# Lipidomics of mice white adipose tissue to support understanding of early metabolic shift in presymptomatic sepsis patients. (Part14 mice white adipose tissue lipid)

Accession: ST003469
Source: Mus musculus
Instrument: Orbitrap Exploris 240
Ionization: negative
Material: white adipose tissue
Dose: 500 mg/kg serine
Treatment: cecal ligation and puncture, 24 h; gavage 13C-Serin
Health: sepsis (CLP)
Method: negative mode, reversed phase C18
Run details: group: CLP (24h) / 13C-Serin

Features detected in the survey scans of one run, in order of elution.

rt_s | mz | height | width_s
849 | 874.699 | 3.5e5 | 3
849 | 818.613 | 3.5e5 | 3
849 | 667.533 | 3.3e5 | 3
849 | 712.599 | 3.3e5 | 4
849 | 771.487 | 3.3e5 | 3
849 | 728.645 | 3.2e5 | 3
849 | 781.515 | 3.1e5 | 3
849 | 767.615 | 2.5e5 | 4
849 | 740.596 | 2.5e5 | 3
849 | 761.457 | 2.4e5 | 3
849 | 742.607 | 2.0e5 | 5
849 | 1146.096 | 1.9e5 | 9
849 | 502.137 | 1.7e5 | 3
849 | 763.456 | 1.5e5 | 3
849 | 782.607 | 1.5e5 | 5
849 | 836.615 | 1.4e5 | 5
850 | 1205.261 | 7.6e5 | 4
850 | 521.083 | 1.6e5 | 5
850 | 704.620 | 1.4e5 | 4
850 | 1145.095 | 1.4e5 | 6
851 | 724.602 | 6.6e5 | 3
851 | 900.714 | 5.4e5 | 4
851 | 1266.226 | 2.4e5 | 18
851 | 1268.226 | 2.1e5 | 22
851 | 930.641 | 4.3e5 | 6
851 | 885.706 | 3.4e5 | 5
851 | 1191.235 | 2.1e5 | 11
851 | 688.624 | 1.8e5 | 3
851 | 1031.732 | 1.7e5 | 3
852 | 1400.184 | 9.8e5 | 4
852 | 1027.250 | 4.0e5 | 3
852 | 1028.731 | 2.3e5 | 5
852 | 1460.199 | 2.2e5 | 24
852 | 1439.162 | 2.2e5 | 4
852 | 1438.163 | 1.5e5 | 3
852 | 297.047 | 1.0e6 | 4
852 | 387.097 | 8.8e5 | 3
852 | 225.025 | 8.6e5 | 4
852 | 240.059 | 6.2e5 | 4
852 | 241.056 | 5.0e5 | 4
852 | 1347.324 | 3.9e5 | 3
852 | 849.661 | 3.5e5 | 5
852 | 1025.250 | 3.2e5 | 4
852 | 298.047 | 2.4e5 | 4
852 | 989.648 | 2.1e5 | 4
852 | 1099.272 | 2.1e5 | 4
852 | 299.044 | 2.0e5 | 3
852 | 1471.227 | 1.8e5 | 4
852 | 1367.220 | 1.8e5 | 3
852 | 998.629 | 1.6e5 | 6
852 | 1448.206 | 1.5e5 | 3
852 | 1334.305 | 1.5e5 | 5
852 | 1433.321 | 1.4e5 | 3
853 | 914.685 | 9.4e5 | 5
853 | 995.665 | 3.9e5 | 5
853 | 894.619 | 2.7e5 | 5
853 | 876.682 | 1.9e5 | 4
853 | 1063.653 | 1.7e5 | 4
853 | 982.672 | 1.6e5 | 5
853 | 917.649 | 1.6e5 | 4
853 | 756.669 | 1.4e5 | 3
853 | 1057.635 | 1.4e5 | 5
854 | 1024.643 | 3.0e5 | 6
854 | 985.636 | 1.4e5 | 4
854 | 956.655 | 6.2e5 | 5
854 | 754.656 | 3.5e5 | 4
854 | 878.639 | 1.8e5 | 5
855 | 685.543 | 4.6e5 | 4
855 | 864.657 | 3.8e5 | 8
855 | 1008.660 | 1.8e5 | 5
855 | 826.676 | 1.6e5 | 3
855 | 205.988 | 1.6e5 | 79
855 | 925.594 | 1.6e5 | 4
856 | 248.960 | 8.7e5 | 8
856 | 1158.168 | 7.0e5 | 5
856 | 1161.164 | 3.2e5 | 5
856 | 776.429 | 2.2e5 | 4
856 | 893.155 | 1.5e5 | 7
856 | 874.638 | 4.8e5 | 6
856 | 766.401 | 4.8e5 | 5
856 | 757.504 | 4.7e5 | 3
856 | 753.531 | 1.9e5 | 3
857 | 702.617 | 1.1e6 | 3
857 | 756.372 | 6.7e5 | 4
857 | 781.635 | 4.3e5 | 4
857 | 760.367 | 2.6e5 | 3
857 | 1006.672 | 2.5e5 | 5
857 | 1361.209 | 2.3e5 | 5
858 | 729.632 | 6.0e5 | 7
858 | 817.574 | 3.9e5 | 4
858 | 492.109 | 2.6e5 | 10
858 | 785.564 | 2.4e5 | 3
858 | 257.819 | 1.5e5 | 5
858 | 748.607 | 1.5e5 | 3
858 | 1268.176 | 7.8e5 | 3
858 | 1276.212 | 4.8e5 | 3
858 | 1266.174 | 4.7e5 | 3
858 | 680.619 | 4.4e5 | 3
858 | 1257.287 | 4.3e5 | 3
858 | 219.845 | 4.1e5 | 11
858 | 1258.152 | 2.4e5 | 3
858 | 1286.243 | 1.9e5 | 3
858 | 670.591 | 1.8e5 | 3
859 | 654.606 | 1.6e5 | 4
860 | 789.489 | 6.8e5 | 3
860 | 825.466 | 2.9e5 | 4
860 | 844.687 | 2.5e5 | 4
860 | 799.518 | 7.5e5 | 3
860 | 809.548 | 6.1e5 | 4
860 | 824.607 | 3.8e5 | 5
860 | 827.463 | 3.5e5 | 3
860 | 1308.276 | 2.8e5 | 4
860 | 1376.262 | 2.5e5 | 4
860 | 846.604 | 2.4e5 | 3
860 | 1375.261 | 1.6e5 | 4
860 | 768.587 | 1.4e5 | 4
861 | 826.634 | 5.5e5 | 5
861 | 1354.192 | 3.6e5 | 23
861 | 1307.275 | 2.1e5 | 4
862 | 674.586 | 8.4e5 | 4
862 | 781.507 | 3.9e5 | 4
862 | 791.537 | 3.5e5 | 4
862 | 1356.190 | 3.1e5 | 16
862 | 730.634 | 2.8e5 | 8
862 | 982.673 | 2.6e5 | 5
862 | 638.609 | 2.2e5 | 3
862 | 502.138 | 2.0e5 | 11
862 | 882.702 | 1.4e5 | 4
862 | 806.648 | 8.5e5 | 3
862 | 821.547 | 6.1e5 | 4
862 | 771.479 | 4.2e5 | 4
862 | 755.652 | 3.8e5 | 4
862 | 705.598 | 3.8e5 | 4
862 | 839.463 | 2.4e5 | 4
862 | 491.359 | 1.8e5 | 39
862 | 786.627 | 1.5e5 | 4
863 | 800.617 | 7.4e5 | 4
863 | 811.518 | 6.2e5 | 4
863 | 801.487 | 4.7e5 | 3
863 | 836.609 | 4.4e5 | 4
863 | 992.662 | 3.8e5 | 3
863 | 806.596 | 3.5e5 | 3
863 | 816.643 | 2.4e5 | 3
863 | 868.604 | 1.9e5 | 3
863 | 889.533 | 1.4e5 | 3
864 | 846.658 | 9.6e5 | 5
864 | 684.588 | 6.3e5 | 5
864 | 736.646 | 4.7e5 | 5
864 | 804.635 | 3.7e5 | 3
864 | 873.676 | 3.2e5 | 5
864 | 1398.235 | 2.9e5 | 6
864 | 780.585 | 2.8e5 | 4
864 | 837.465 | 2.1e5 | 4
864 | 1458.203 | 1.9e5 | 19
864 | 858.607 | 1.9e5 | 4
864 | 861.706 | 5.9e5 | 5
864 | 1307.184 | 4.9e5 | 10
864 | 785.503 | 4.1e5 | 3
864 | 745.463 | 2.8e5 | 3
864 | 679.581 | 2.3e5 | 3
864 | 493.242 | 2.2e5 | 14
864 | 810.592 | 2.1e5 | 3
864 | 755.492 | 2.0e5 | 4
864 | 726.616 | 1.7e5 | 5
864 | 765.520 | 1.6e5 | 4
865 | 850.631 | 9.8e5 | 4
865 | 650.608 | 7.7e5 | 4
865 | 1099.200 | 5.0e5 | 4
865 | 795.531 | 4.2e5 | 3
865 | 775.474 | 3.4e5 | 3
865 | 708.614 | 2.4e5 | 3
865 | 747.462 | 1.8e5 | 3
866 | 1189.247 | 4.5e5 | 4
866 | 1097.201 | 4.0e5 | 4
866 | 1187.251 | 3.5e5 | 5
866 | 918.620 | 1.7e5 | 5
866 | 1301.243 | 1.5e5 | 8
866 | 1421.172 | 1.5e5 | 19
866 | 965.194 | 2.1e5 | 6
867 | 1463.333 | 8.9e5 | 5
867 | 224.027 | 8.8e5 | 3
867 | 297.047 | 7.3e5 | 3
867 | 225.025 | 7.0e5 | 3
867 | 240.059 | 5.2e5 | 3
867 | 1494.263 | 4.8e5 | 5
867 | 874.700 | 3.6e5 | 4
867 | 387.097 | 3.3e5 | 4
867 | 1421.344 | 2.7e5 | 3
867 | 1099.272 | 2.3e5 | 5
867 | 952.698 | 2.0e5 | 5
867 | 1174.292 | 1.6e5 | 4
867 | 1409.329 | 1.4e5 | 4
867 | 298.046 | 1.4e5 | 3
867 | 1484.235 | 1.0e6 | 5
867 | 1474.206 | 8.9e5 | 5
867 | 876.667 | 3.9e5 | 5
867 | 241.056 | 3.3e5 | 4
868 | 902.684 | 4.3e5 | 6
869 | 873.708 | 2.5e5 | 6
869 | 1340.263 | 1.4e5 | 10
